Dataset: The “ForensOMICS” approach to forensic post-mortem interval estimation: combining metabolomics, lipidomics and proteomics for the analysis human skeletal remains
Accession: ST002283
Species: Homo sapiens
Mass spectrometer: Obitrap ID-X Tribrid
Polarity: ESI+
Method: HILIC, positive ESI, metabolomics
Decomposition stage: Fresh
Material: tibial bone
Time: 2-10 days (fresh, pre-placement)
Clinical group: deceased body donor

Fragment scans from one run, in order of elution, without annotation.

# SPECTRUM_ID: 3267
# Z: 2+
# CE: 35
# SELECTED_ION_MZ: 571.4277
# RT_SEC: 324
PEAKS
(114.3816,109)
(115.6544,127)
(133.0852,807)
(159.5511,117)
(173.4546,651)
(173.4640,999)
(177.1114,425)
(221.1376,159)
(237.8349,138)
(275.0605,132)
(563.4145,150)
(685.4091,167)
(930.5884,151)
(1058.9352,176)

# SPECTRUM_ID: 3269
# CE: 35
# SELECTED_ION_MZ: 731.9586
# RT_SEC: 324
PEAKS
(87.0440,217)
(89.0599,999)
(133.0861,776)
(177.1124,280)
(178.8112,163)
(241.0535,167)
(515.4587,164)
(642.2985,192)
(713.2407,174)

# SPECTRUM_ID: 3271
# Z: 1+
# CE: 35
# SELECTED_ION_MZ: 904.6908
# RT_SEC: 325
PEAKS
(104.9962,534)
(133.0853,999)
(153.8517,746)
(275.1390,809)
(379.0542,870)
(407.2423,792)
(482.8189,829)

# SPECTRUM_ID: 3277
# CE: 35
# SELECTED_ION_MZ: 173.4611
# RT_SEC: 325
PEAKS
(91.9927,962)
(123.9288,999)
(132.1555,943)
(147.8317,940)
(169.9120,961)

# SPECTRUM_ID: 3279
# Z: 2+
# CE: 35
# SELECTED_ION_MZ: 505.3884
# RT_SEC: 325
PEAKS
(109.3991,137)
(113.0667,121)
(131.8329,181)
(133.0854,999)
(134.3225,135)
(138.1443,150)
(144.4141,176)
(168.1247,195)
(173.4588,512)
(177.1114,773)
(192.0482,169)
(193.1367,177)
(207.0223,166)
(252.4612,217)
(281.3298,186)
(353.1512,217)
(496.2372,214)
(547.3304,262)

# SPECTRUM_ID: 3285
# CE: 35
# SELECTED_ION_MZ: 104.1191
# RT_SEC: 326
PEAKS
(58.0648,249)
(59.0727,55)
(60.0805,999)

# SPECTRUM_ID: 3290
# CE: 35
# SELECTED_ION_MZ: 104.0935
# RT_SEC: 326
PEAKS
(58.0649,257)
(59.0727,49)
(60.0805,999)

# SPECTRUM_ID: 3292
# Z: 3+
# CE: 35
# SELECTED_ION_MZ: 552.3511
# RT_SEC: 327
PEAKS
(173.4571,717)
(177.1112,352)
(179.9162,189)
(180.5855,209)
(199.1242,253)
(205.4987,224)
(209.3744,211)
(215.3512,202)
(230.4544,233)
(256.6821,192)
(283.1755,341)
(289.3841,227)
(407.3843,269)
(429.4417,264)
(456.8226,271)
(535.4548,999)
(566.2043,276)
(583.0911,242)
(743.6364,257)
(1453.7848,261)

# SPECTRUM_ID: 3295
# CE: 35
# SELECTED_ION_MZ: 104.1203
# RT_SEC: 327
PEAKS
(58.0648,353)
(59.0726,67)
(60.0804,999)

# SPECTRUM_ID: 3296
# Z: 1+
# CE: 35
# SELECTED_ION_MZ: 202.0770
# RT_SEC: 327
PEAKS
(55.7845,28)
(62.6177,29)
(75.4088,28)
(78.2915,34)
(104.4585,28)
(133.9828,29)
(145.2166,27)
(152.7845,31)
(173.4538,50)
(173.4630,93)
(179.3038,32)
(202.0768,999)

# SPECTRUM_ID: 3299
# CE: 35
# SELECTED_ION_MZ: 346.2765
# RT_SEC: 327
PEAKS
(75.0257,407)
(89.0154,261)
(93.0362,993)
(98.9774,260)
(117.0727,349)
(271.7889,256)
(304.2290,999)
(308.8766,281)

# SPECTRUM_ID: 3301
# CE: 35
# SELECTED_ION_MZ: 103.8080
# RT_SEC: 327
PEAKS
(58.0648,266)
(59.0727,67)
(60.0805,999)

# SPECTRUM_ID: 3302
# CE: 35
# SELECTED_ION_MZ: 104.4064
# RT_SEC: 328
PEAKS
(58.0649,246)
(59.0727,56)
(60.0805,999)

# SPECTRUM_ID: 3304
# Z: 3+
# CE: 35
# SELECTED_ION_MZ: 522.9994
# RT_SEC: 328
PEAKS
(132.2628,253)
(133.0854,751)
(144.1685,277)
(158.8494,243)
(161.2929,272)
(167.0371,290)
(173.4549,450)
(173.4639,999)
(177.1113,394)
(198.5069,296)
(252.2050,270)
(297.7852,365)
(405.8824,362)

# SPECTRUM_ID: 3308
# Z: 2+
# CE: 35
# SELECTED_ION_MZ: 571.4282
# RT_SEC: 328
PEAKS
(108.2735,91)
(115.8686,92)
(120.6493,105)
(120.7020,98)
(128.9435,108)
(133.0853,499)
(160.3669,120)
(173.4562,999)
(173.4655,400)
(177.1115,241)
(194.9259,126)
(208.8668,124)
(500.8273,193)
(640.2936,161)
(722.9654,193)
(766.9312,157)
(918.8561,157)
(1023.2867,165)
(1025.2339,170)

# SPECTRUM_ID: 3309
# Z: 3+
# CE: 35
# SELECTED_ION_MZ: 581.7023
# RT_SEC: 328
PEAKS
(150.1593,54)
(153.9169,56)
(173.4582,999)
(177.1119,75)
(277.7497,72)
(708.8821,79)
(1489.3215,90)
(1621.8038,94)

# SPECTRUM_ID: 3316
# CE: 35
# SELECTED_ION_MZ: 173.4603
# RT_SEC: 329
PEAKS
(66.0554,921)
(67.0254,944)
(86.8749,986)
(121.8622,999)
(131.0269,944)

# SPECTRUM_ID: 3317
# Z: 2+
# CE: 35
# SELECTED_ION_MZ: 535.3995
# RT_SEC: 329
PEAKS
(131.2136,409)
(133.0852,934)
(135.4325,410)
(141.9879,406)
(146.8707,390)
(147.3474,509)
(147.3560,721)
(147.3669,585)
(147.3769,488)
(156.0264,425)
(167.0546,394)
(173.4613,999)
(217.1977,461)
(238.0719,449)
(256.8743,466)
(380.5010,539)
(384.1224,654)
(471.7977,563)
(597.6141,553)
(669.1072,438)
(852.5948,509)
(1053.1127,520)

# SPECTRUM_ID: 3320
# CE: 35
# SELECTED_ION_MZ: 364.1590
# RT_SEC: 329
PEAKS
(198.7687,72)
(302.8807,67)
(319.1341,73)
(364.1586,999)

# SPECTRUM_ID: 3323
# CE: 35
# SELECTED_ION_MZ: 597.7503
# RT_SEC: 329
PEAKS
(75.0507,270)
(88.1242,304)
(89.0592,999)
(110.9345,306)
(153.9793,295)
(177.1113,309)
(240.0693,305)
(270.9184,302)
(290.3218,291)
(579.2177,329)

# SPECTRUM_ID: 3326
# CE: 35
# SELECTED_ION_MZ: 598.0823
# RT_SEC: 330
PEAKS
(89.0592,999)
(133.0857,358)
(145.1611,362)
(435.8539,429)

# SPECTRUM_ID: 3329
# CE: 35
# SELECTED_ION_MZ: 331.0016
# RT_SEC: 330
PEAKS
(59.4268,171)
(68.6468,185)
(71.6183,173)
(72.4991,188)
(80.7086,182)
(98.9837,999)
(114.2220,186)
(115.0108,172)
(147.3299,258)
(147.3401,216)
(147.3484,253)
(147.3591,409)
(147.3701,239)
(147.3779,234)
(158.2141,174)
(168.9439,201)
(173.4558,208)
(173.4629,407)
(280.5392,192)

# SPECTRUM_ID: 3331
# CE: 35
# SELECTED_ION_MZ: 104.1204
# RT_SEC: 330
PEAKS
(58.0648,396)
(59.0727,68)
(60.0805,999)

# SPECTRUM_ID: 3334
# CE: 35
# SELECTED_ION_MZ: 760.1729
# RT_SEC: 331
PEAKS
(89.0592,382)
(97.9275,433)
(103.0263,642)
(109.0190,511)
(112.8947,629)
(133.0848,713)
(135.1213,585)
(186.9635,846)
(201.8800,708)
(371.4307,807)
(379.0865,903)
(414.2888,835)
(486.4380,821)
(707.9832,999)
(711.8483,985)

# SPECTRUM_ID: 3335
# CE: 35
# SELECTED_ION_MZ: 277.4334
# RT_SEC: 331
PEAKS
(129.0178,527)
(132.9245,407)
(156.0611,375)
(157.0491,999)
(198.2057,394)

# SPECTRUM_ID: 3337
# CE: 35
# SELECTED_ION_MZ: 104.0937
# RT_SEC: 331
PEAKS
(58.0648,285)
(59.0727,75)
(60.0805,999)

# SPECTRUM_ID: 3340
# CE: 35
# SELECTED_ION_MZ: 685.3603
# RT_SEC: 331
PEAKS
(86.9506,784)
(89.0594,999)
(311.1933,919)
(426.1169,880)
(606.7839,803)
(627.4518,729)
(668.5368,841)

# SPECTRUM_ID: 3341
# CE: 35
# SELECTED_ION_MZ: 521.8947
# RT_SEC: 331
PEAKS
(89.0592,953)
(163.1949,643)
(220.1467,624)
(229.0354,660)
(251.1355,511)
(306.7830,559)
(313.7596,554)
(330.8433,999)
(348.9594,626)

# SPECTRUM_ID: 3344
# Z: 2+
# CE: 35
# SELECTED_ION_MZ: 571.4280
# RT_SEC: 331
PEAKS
(112.3258,138)
(113.1570,145)
(125.1945,184)
(125.9152,185)
(126.1977,167)
(133.0853,728)
(133.3264,191)
(143.4924,163)
(144.9850,171)
(145.9966,186)
(172.0849,192)
(173.4547,776)
(173.4644,999)
(177.1113,455)
(392.0072,280)
(555.3853,247)
(1020.1486,257)
(1032.7190,256)

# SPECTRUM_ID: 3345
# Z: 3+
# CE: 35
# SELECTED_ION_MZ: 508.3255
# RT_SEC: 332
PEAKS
(133.0855,334)
(133.6420,115)
(169.7383,131)
(171.1784,146)
(173.4624,999)
(177.1114,150)
(192.0724,149)
(199.1246,196)
(202.0358,148)
(221.5865,148)
(227.4754,144)
(283.5113,149)
(288.7960,190)
(491.4315,291)
(597.1827,156)
(1316.9718,171)
